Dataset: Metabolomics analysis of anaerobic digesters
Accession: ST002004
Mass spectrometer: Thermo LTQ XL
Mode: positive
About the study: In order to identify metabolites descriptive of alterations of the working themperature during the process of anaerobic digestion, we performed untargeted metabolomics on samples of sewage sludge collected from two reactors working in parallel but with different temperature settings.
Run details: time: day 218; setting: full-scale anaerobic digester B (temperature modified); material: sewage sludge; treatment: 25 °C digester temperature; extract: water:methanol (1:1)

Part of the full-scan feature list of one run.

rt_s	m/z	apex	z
5	60.044	3.8e5	-
5	59.060	3.5e5	-
5	325.072	1.2e4	-
7	105.042	1.1e4	-
8	124.087	7.8e3	-
8	164.109	1.5e5	-
9	59.060	3.0e5	-
10	152.959	1.5e4	-
12	60.044	3.6e5	-
14	286.108	1.3e4	-
14	123.091	1.0e4	-
15	286.105	1.3e4	-
15	325.072	1.3e4	-
16	88.075	3.9e5	-
16	59.060	3.0e5	-
17	60.044	3.4e5	-
17	105.042	1.2e4	-
19	59.060	2.9e5	-
19	118.086	1.6e4	-
19	325.072	9.8e3	-
22	281.862	8.0e3	-
23	83.060	2.0e4	-
24	260.933	6.6e4	-
24	81.987	3.4e4	-
24	182.948	1.7e4	-
24	180.976	8.2e3	-
25	344.225	2.7e5	1
25	330.209	2.4e5	1
25	268.103	1.8e5	1
25	358.240	7.6e4	1
25	316.193	3.2e4	-
26	351.138	1.1e4	-
26	59.060	3.0e5	-
26	277.960	2.1e4	-
26	365.154	1.1e4	-
26	590.479	8.7e3	-
27	104.992	1.6e4	-
27	262.929	1.1e4	-
28	60.044	3.6e5	-
28	79.988	1.1e4	-
29	620.490	1.7e4	1
29	576.463	1.4e4	1
29	286.119	1.4e4	-
29	468.388	1.3e4	1
29	268.097	1.2e4	-
29	606.474	8.9e3	-
30	634.506	1.4e4	1
30	270.098	9.1e3	-
30	492.322	8.9e3	-
32	427.377	5.0e4	1
32	111.066	2.1e4	-
32	310.240	1.2e4	-
33	88.075	3.3e5	-
33	391.284	1.5e4	-
33	397.295	1.2e4	-
34	536.436	2.0e4	1
34	286.122	7.8e3	-
35	270.279	4.7e4	1
35	254.153	2.3e4	-
35	296.225	9.8e3	-
35	368.028	8.1e3	-
36	372.274	3.5e4	-
36	361.331	1.7e4	-
36	393.285	1.5e4	-
36	568.426	1.5e4	-
36	267.171	1.4e4	-
36	430.243	1.0e4	-
36	277.128	1.0e4	-
36	309.278	8.0e3	-
37	333.300	9.7e4	1
37	347.315	2.7e4	-
37	151.096	2.5e4	-
37	378.357	2.1e4	-
37	338.341	2.0e4	-
37	289.273	2.0e4	-
37	391.341	1.9e4	1
37	306.300	1.6e4	-
37	147.080	1.1e4	-
37	105.042	1.1e4	-
37	405.357	1.1e4	-
37	227.127	1.1e4	-
37	104.992	1.0e4	-
37	245.988	8.1e3	-
38	350.326	1.6e5	1
38	364.342	5.3e4	1
38	540.534	3.0e4	-
38	466.409	2.4e4	-
38	538.517	2.1e4	-
38	512.502	1.9e4	-
38	422.384	1.7e4	-
38	552.534	1.6e4	-
38	152.959	1.4e4	-
38	480.425	1.2e4	-
38	554.549	1.2e4	-
38	520.507	1.1e4	-
38	566.549	1.1e4	-
38	568.565	1.1e4	-
38	371.255	8.5e3	-
39	415.211	3.6e5	1
39	336.310	8.7e4	1
